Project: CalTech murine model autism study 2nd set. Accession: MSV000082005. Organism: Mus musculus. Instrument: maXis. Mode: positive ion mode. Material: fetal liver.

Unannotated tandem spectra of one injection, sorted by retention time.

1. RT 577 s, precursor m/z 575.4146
111.121 | 3; 245.931 | 4; 313.202 | 3; 318.010 | 3; 336.822 | 4; 350.093 | 4; 366.778 | 3; 409.914 | 5; 451.163 | 4; 481.756 | 8; 495.911 | 5; 526.248 | 4; 529.177 | 4; 567.122 | 3; 572.463 | 6; 573.328 | 6; 573.407 | 3; 575.408 | 100

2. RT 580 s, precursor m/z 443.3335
119.005 | 3; 163.017 | 3; 239.246 | 3; 260.143 | 4; 281.258 | 3; 331.219 | 4; 339.216 | 7; 353.231 | 3; 355.216 | 4; 357.233 | 4; 398.768 | 10; 399.767 | 11; 408.771 | 4; 421.689 | 4; 422.057 | 3; 426.325 | 6; 426.827 | 3; 443.334 | 100

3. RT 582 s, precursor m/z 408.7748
86.096 | 30; 124.999 | 58; 153.019 | 29; 154.999 | 54; 184.074 | 100; 187.097 | 33; 203.027 | 47; 264.276 | 68; 265.268 | 34; 283.071 | 29; 316.221 | 27; 331.215 | 54; 339.145 | 26; 339.184 | 42; 346.198 | 30; 366.929 | 27; 370.318 | 40; 407.215 | 25

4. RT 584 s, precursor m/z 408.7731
184.074 | 100; 212.034 | 26; 240.102 | 20; 250.149 | 22; 264.274 | 34; 265.297 | 21; 280.131 | 19; 311.200 | 22; 331.216 | 24; 332.218 | 23; 333.208 | 19; 337.166 | 31; 339.180 | 42; 342.792 | 20; 387.264 | 22; 394.775 | 21; 399.349 | 23; 400.782 | 22

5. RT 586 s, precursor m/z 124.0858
96.041 | 33; 124.086 | 100

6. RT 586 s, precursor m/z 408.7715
86.097 | 12; 184.076 | 100; 198.015 | 17; 222.095 | 18; 225.044 | 12; 264.267 | 21; 265.280 | 15; 321.204 | 12; 329.177 | 16; 331.210 | 32; 335.177 | 14; 339.219 | 14; 342.275 | 20; 349.225 | 23; 361.208 | 13; 398.837 | 14; 407.014 | 21; 407.191 | 20

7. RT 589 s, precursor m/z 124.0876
84.959 | 28; 124.088 | 100

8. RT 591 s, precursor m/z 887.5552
203.180 | 7; 253.171 | 4; 267.269 | 4; 283.015 | 4; 339.290 | 9; 340.272 | 5; 341.305 | 25; 395.338 | 4; 415.062 | 5; 504.325 | 4; 591.567 | 4; 625.519 | 28; 626.519 | 9; 627.533 | 100; 628.536 | 37; 629.553 | 17; 630.551 | 7; 884.563 | 5

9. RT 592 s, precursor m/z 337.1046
227.132 | 5; 232.873 | 8; 243.881 | 10; 278.991 | 7; 284.057 | 7; 315.964 | 11; 335.104 | 8; 335.207 | 6; 337.104 | 100

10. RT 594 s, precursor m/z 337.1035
149.134 | 8; 189.007 | 12; 228.999 | 6; 236.885 | 6; 236.938 | 12; 277.983 | 16; 278.240 | 9; 313.951 | 10; 320.255 | 6; 337.105 | 100

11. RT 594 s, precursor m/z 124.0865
123.055 | 100; 123.093 | 5; 124.057 | 11; 124.085 | 12

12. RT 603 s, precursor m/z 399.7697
87.106 | 17; 124.999 | 41; 130.047 | 16; 166.062 | 26; 166.088 | 17; 298.273 | 30; 310.159 | 20; 319.194 | 18; 331.215 | 67; 337.210 | 87; 338.216 | 39; 339.222 | 100; 340.230 | 41; 355.217 | 42; 357.225 | 27; 389.287 | 17; 398.251 | 28; 399.771 | 54

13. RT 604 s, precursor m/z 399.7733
86.096 | 42; 168.044 | 15; 180.958 | 21; 184.079 | 27; 193.056 | 21; 198.966 | 26; 210.972 | 15; 243.126 | 15; 313.202 | 28; 319.192 | 22; 321.213 | 20; 331.212 | 59; 337.209 | 57; 338.210 | 34; 339.226 | 100; 345.211 | 15; 357.234 | 53; 358.239 | 20

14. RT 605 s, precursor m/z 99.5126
78.998 | 49; 79.018 | 36; 88.007 | 46; 96.010 | 57; 96.904 | 66; 97.008 | 100

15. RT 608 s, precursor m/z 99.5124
97.010 | 100

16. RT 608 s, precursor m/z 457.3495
116.968 | 6; 117.962 | 6; 136.077 | 6; 155.007 | 6; 184.070 | 17; 301.168 | 7; 307.027 | 6; 312.219 | 6; 339.215 | 5; 362.371 | 5; 392.199 | 5; 413.272 | 6; 414.300 | 5; 436.305 | 5; 444.248 | 5; 446.103 | 5; 455.804 | 6; 457.351 | 100

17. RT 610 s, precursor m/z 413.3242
118.919 | 7; 124.998 | 10; 180.922 | 6; 184.071 | 5; 189.004 | 5; 276.907 | 5; 320.160 | 7; 320.208 | 6; 337.212 | 14; 339.220 | 16; 340.223 | 8; 343.167 | 7; 357.236 | 7; 388.966 | 5; 401.290 | 5; 407.319 | 6; 411.773 | 7; 413.323 | 100

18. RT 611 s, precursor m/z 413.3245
87.100 | 10; 136.996 | 8; 146.127 | 9; 147.893 | 8; 181.024 | 8; 193.120 | 8; 217.967 | 10; 247.004 | 8; 253.135 | 9; 271.161 | 11; 337.206 | 9; 338.210 | 9; 339.227 | 19; 341.256 | 9; 362.299 | 9; 371.244 | 8; 410.771 | 11; 413.328 | 100

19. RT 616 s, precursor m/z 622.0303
191.066 | 5; 268.983 | 6; 286.925 | 4; 289.944 | 4; 331.958 | 4; 393.968 | 14; 412.070 | 4; 413.969 | 8; 415.964 | 6; 426.780 | 5; 433.970 | 4; 477.987 | 6; 540.022 | 9; 576.917 | 8; 578.435 | 4; 604.609 | 4; 619.355 | 9; 622.031 | 100

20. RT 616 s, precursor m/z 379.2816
121.108 | 9; 123.082 | 6; 125.168 | 5; 128.986 | 8; 179.084 | 8; 184.076 | 21; 193.917 | 11; 194.978 | 8; 227.023 | 5; 247.242 | 6; 311.246 | 8; 331.967 | 7; 333.870 | 11; 343.238 | 6; 350.833 | 8; 377.255 | 5; 377.322 | 5; 379.284 | 100

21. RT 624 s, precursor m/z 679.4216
85.100 | 3; 108.072 | 4; 184.072 | 13; 347.037 | 4; 374.074 | 4; 473.261 | 3; 477.275 | 4; 477.796 | 4; 495.735 | 4; 516.144 | 4; 576.560 | 5; 585.150 | 5; 651.973 | 4; 658.440 | 5; 677.365 | 4; 677.405 | 6; 677.444 | 4; 679.414 | 100

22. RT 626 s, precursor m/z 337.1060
151.109 | 8; 157.020 | 10; 179.040 | 12; 183.068 | 15; 233.113 | 6; 272.877 | 10; 294.919 | 19; 295.154 | 9; 296.935 | 9; 297.147 | 8; 331.178 | 11; 337.105 | 100

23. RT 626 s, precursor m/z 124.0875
100.031 | 18; 124.087 | 100

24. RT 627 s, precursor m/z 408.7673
86.102 | 34; 125.002 | 22; 184.074 | 100; 203.020 | 18; 216.979 | 22; 229.120 | 23; 258.020 | 21; 264.267 | 38; 331.220 | 25; 336.185 | 22; 337.162 | 15; 337.197 | 25; 339.183 | 21; 354.191 | 18; 357.185 | 18; 367.198 | 20; 398.369 | 15; 400.798 | 20

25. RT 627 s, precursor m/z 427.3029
97.099 | 7; 125.063 | 9; 140.067 | 8; 160.001 | 9; 184.071 | 15; 237.072 | 8; 303.222 | 11; 317.136 | 7; 341.178 | 7; 357.196 | 12; 365.154 | 7; 379.769 | 11; 394.283 | 10; 395.763 | 9; 416.292 | 12; 420.251 | 9; 425.777 | 9; 427.305 | 100

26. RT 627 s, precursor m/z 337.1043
115.036 | 10; 149.029 | 13; 172.955 | 10; 276.923 | 6; 294.848 | 9; 317.183 | 9; 337.104 | 100

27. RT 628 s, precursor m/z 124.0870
123.055 | 100; 124.059 | 19; 124.091 | 43

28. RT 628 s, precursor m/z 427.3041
118.988 | 8; 125.131 | 8; 163.021 | 7; 189.009 | 10; 213.046 | 11; 227.097 | 9; 253.072 | 11; 273.106 | 8; 334.893 | 13; 345.204 | 11; 349.207 | 8; 357.190 | 9; 363.227 | 9; 367.272 | 7; 409.749 | 7; 416.264 | 8; 425.285 | 19; 427.305 | 100

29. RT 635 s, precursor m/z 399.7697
124.999 | 52; 163.010 | 53; 184.073 | 62; 258.040 | 37; 265.276 | 31; 276.033 | 30; 279.064 | 33; 303.847 | 33; 316.820 | 30; 329.299 | 28; 337.208 | 100; 339.222 | 74; 340.223 | 40; 356.847 | 43; 357.238 | 68; 358.230 | 33; 361.327 | 30; 377.260 | 33

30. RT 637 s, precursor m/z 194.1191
135.021 | 32; 135.044 | 100; 171.013 | 27

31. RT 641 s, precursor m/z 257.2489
81.071 | 10; 89.056 | 5; 90.065 | 15; 95.087 | 16; 97.090 | 19; 116.967 | 8; 123.113 | 12; 141.981 | 12; 143.031 | 9; 159.137 | 8; 173.126 | 9; 173.148 | 14; 188.967 | 6; 212.141 | 7; 230.884 | 12; 233.901 | 17; 253.915 | 10; 257.245 | 100

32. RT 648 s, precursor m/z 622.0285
117.090 | 17; 146.117 | 5; 175.129 | 9; 184.076 | 5; 233.174 | 16; 247.933 | 5; 253.261 | 4; 254.923 | 7; 267.943 | 6; 288.943 | 5; 329.964 | 5; 349.258 | 5; 413.973 | 5; 540.005 | 9; 558.021 | 12; 604.594 | 5; 619.364 | 10; 622.030 | 100

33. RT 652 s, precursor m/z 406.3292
106.039 | 16; 117.963 | 14; 135.004 | 14; 169.020 | 14; 174.988 | 21; 184.075 | 100; 189.012 | 13; 191.008 | 16; 199.942 | 15; 258.182 | 14; 334.167 | 18; 334.709 | 17; 349.348 | 16; 360.320 | 65; 361.338 | 35; 398.338 | 25; 399.291 | 15; 399.351 | 16

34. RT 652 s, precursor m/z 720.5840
124.998 | 3; 184.073 | 100; 185.083 | 5; 292.308 | 2; 313.284 | 3; 336.200 | 2; 353.004 | 2; 577.469 | 2; 718.595 | 3; 720.589 | 36

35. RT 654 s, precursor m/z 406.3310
85.099 | 7; 125.001 | 7; 184.074 | 93; 219.006 | 7; 254.246 | 7; 264.272 | 28; 265.272 | 8; 267.088 | 7; 278.288 | 11; 326.168 | 9; 354.197 | 7; 360.327 | 11; 361.326 | 15; 385.289 | 14; 398.346 | 14; 398.831 | 9; 399.362 | 7; 406.329 | 100

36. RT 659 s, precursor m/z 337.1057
89.060 | 6; 153.106 | 5; 157.015 | 4; 171.174 | 7; 226.224 | 6; 238.876 | 11; 279.299 | 4; 297.306 | 7; 335.165 | 7; 335.233 | 5; 335.288 | 7; 337.104 | 100

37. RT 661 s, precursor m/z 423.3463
169.018 | 7; 175.127 | 6; 184.075 | 4; 189.007 | 5; 193.048 | 4; 201.026 | 5; 201.992 | 4; 205.022 | 4; 225.009 | 5; 271.103 | 4; 337.170 | 7; 339.231 | 7; 367.176 | 4; 375.262 | 4; 397.788 | 4; 399.970 | 4; 421.772 | 5; 423.345 | 100

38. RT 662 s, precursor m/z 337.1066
83.085 | 7; 149.025 | 10; 187.017 | 11; 208.168 | 7; 214.872 | 9; 265.133 | 11; 268.093 | 6; 303.764 | 8; 311.184 | 10; 335.139 | 9; 337.104 | 100

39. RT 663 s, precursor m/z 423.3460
86.103 | 7; 95.014 | 8; 163.020 | 6; 184.075 | 8; 189.000 | 6; 215.024 | 6; 241.217 | 8; 251.969 | 8; 256.066 | 7; 306.977 | 7; 337.173 | 15; 339.183 | 8; 366.350 | 7; 377.211 | 9; 385.203 | 6; 403.182 | 6; 421.241 | 11; 423.347 | 100

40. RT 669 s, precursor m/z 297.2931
97.061 | 2; 109.105 | 2; 139.154 | 3; 212.884 | 3; 256.219 | 4; 256.265 | 100; 257.267 | 18; 259.273 | 4

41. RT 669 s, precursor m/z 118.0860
76.930 | 3; 118.086 | 100

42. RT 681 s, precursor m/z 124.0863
115.967 | 8; 124.086 | 100

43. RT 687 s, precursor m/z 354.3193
77.011 | 10; 95.015 | 16; 96.015 | 8; 107.051 | 8; 117.074 | 15; 118.076 | 8; 131.089 | 8; 133.977 | 8; 147.080 | 8; 172.097 | 8; 199.188 | 9; 237.187 | 8; 295.279 | 11; 313.289 | 10; 331.304 | 66; 332.314 | 12; 349.313 | 16; 354.318 | 100

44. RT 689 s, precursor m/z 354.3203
93.042 | 10; 95.084 | 11; 131.091 | 27; 141.117 | 13; 149.097 | 11; 156.058 | 9; 167.182 | 8; 175.132 | 9; 187.149 | 9; 193.085 | 10; 245.118 | 11; 310.318 | 14; 313.293 | 22; 331.270 | 16; 331.305 | 57; 332.298 | 19; 349.310 | 10; 354.320 | 100

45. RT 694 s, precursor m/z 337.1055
121.100 | 4; 152.081 | 2; 170.046 | 4; 200.206 | 3; 256.265 | 4; 296.272 | 3; 298.168 | 4; 298.251 | 2; 298.310 | 100; 299.320 | 13; 301.257 | 2; 335.156 | 3; 335.220 | 3; 337.104 | 55

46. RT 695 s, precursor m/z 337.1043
140.068 | 13; 221.122 | 4; 224.879 | 4; 233.081 | 4; 267.248 | 5; 298.312 | 100; 299.316 | 10; 299.721 | 4; 308.905 | 7; 321.034 | 5; 335.315 | 8; 337.106 | 75

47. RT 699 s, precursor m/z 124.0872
115.961 | 10; 124.087 | 100

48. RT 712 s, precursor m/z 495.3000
157.118 | 2; 158.962 | 1; 193.883 | 1; 223.934 | 2; 242.249 | 2; 242.285 | 3; 256.265 | 3; 257.033 | 2; 270.280 | 2; 290.036 | 2; 385.816 | 2; 387.264 | 1; 462.729 | 2; 475.358 | 2; 493.146 | 2; 493.222 | 2; 493.556 | 2; 495.299 | 100

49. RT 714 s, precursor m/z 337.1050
86.061 | 4; 104.076 | 9; 149.134 | 11; 162.813 | 5; 164.155 | 3; 175.145 | 6; 184.074 | 7; 217.036 | 4; 240.222 | 3; 254.133 | 5; 254.284 | 4; 261.889 | 4; 282.261 | 5; 303.311 | 3; 315.732 | 7; 334.994 | 7; 335.312 | 4; 337.106 | 100

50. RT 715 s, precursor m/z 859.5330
184.073 | 100; 194.117 | 13; 284.008 | 13; 313.274 | 30; 342.315 | 11; 559.522 | 11; 578.257 | 12; 599.508 | 96; 600.518 | 49; 601.512 | 40; 602.519 | 14; 603.545 | 14; 604.542 | 18; 802.211 | 12; 855.555 | 13; 856.583 | 13; 857.484 | 11; 859.533 | 33

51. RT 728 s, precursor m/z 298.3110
83.085 | 7; 97.101 | 6; 215.890 | 3; 216.115 | 5; 233.906 | 5; 245.905 | 5; 251.907 | 5; 258.915 | 6; 281.191 | 8; 293.149 | 8; 298.308 | 100

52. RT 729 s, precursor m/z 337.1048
88.075 | 23; 123.037 | 8; 143.006 | 12; 147.112 | 8; 185.021 | 11; 195.180 | 15; 207.097 | 8; 322.835 | 7; 332.717 | 8; 335.167 | 10; 337.105 | 100

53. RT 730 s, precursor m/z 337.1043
81.070 | 7; 88.080 | 10; 112.047 | 13; 191.895 | 9; 257.736 | 5; 308.902 | 5; 335.217 | 13; 337.103 | 100

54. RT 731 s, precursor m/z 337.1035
97.098 | 6; 98.102 | 8; 113.093 | 8; 135.114 | 7; 155.088 | 12; 236.198 | 5; 238.086 | 5; 267.277 | 7; 275.216 | 11; 276.876 | 7; 277.281 | 8; 279.196 | 9; 306.864 | 10; 317.158 | 10; 333.148 | 5; 335.233 | 7; 335.332 | 8; 337.108 | 100

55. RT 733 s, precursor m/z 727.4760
87.043 | 7; 184.071 | 5; 203.127 | 2; 229.145 | 2; 258.169 | 2; 626.525 | 2; 627.531 | 2; 664.454 | 3; 675.441 | 2; 685.442 | 63; 686.441 | 44; 687.449 | 7; 704.466 | 4; 704.977 | 5; 724.809 | 2; 724.999 | 10; 725.500 | 12; 727.475 | 100

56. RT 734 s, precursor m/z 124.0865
80.049 | 14; 124.087 | 100

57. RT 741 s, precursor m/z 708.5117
87.046 | 24; 175.130 | 16; 383.141 | 19; 439.206 | 38; 495.265 | 40; 496.265 | 16; 551.326 | 47; 552.338 | 14; 607.396 | 67; 608.397 | 17; 609.402 | 13; 663.451 | 100; 664.458 | 25; 705.461 | 38; 705.791 | 21; 706.131 | 35; 706.485 | 38; 708.513 | 90

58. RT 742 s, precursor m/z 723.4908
184.074 | 19; 327.081 | 3; 383.142 | 3; 439.200 | 8; 440.206 | 3; 495.268 | 10; 496.269 | 3; 551.331 | 9; 607.393 | 9; 608.394 | 5; 663.453 | 21; 664.458 | 7; 685.437 | 100; 686.443 | 37; 687.441 | 4; 720.595 | 5; 721.593 | 3

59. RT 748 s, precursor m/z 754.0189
87.046 | 13; 145.929 | 8; 184.074 | 100; 203.139 | 7; 229.144 | 9; 337.172 | 8; 359.407 | 6; 578.524 | 7; 578.573 | 6; 704.483 | 7; 705.453 | 6; 711.380 | 6; 733.489 | 20; 733.987 | 20; 734.490 | 6; 750.546 | 14; 750.766 | 6; 754.016 | 57

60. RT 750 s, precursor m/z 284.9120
168.175 | 47; 193.155 | 41; 210.884 | 65; 228.894 | 63; 229.904 | 51; 230.887 | 67; 233.905 | 96; 238.878 | 88; 239.146 | 65; 239.876 | 45; 240.912 | 57; 243.889 | 49; 245.876 | 53; 253.918 | 67; 261.899 | 100; 263.893 | 61; 266.297 | 49; 279.904 | 47
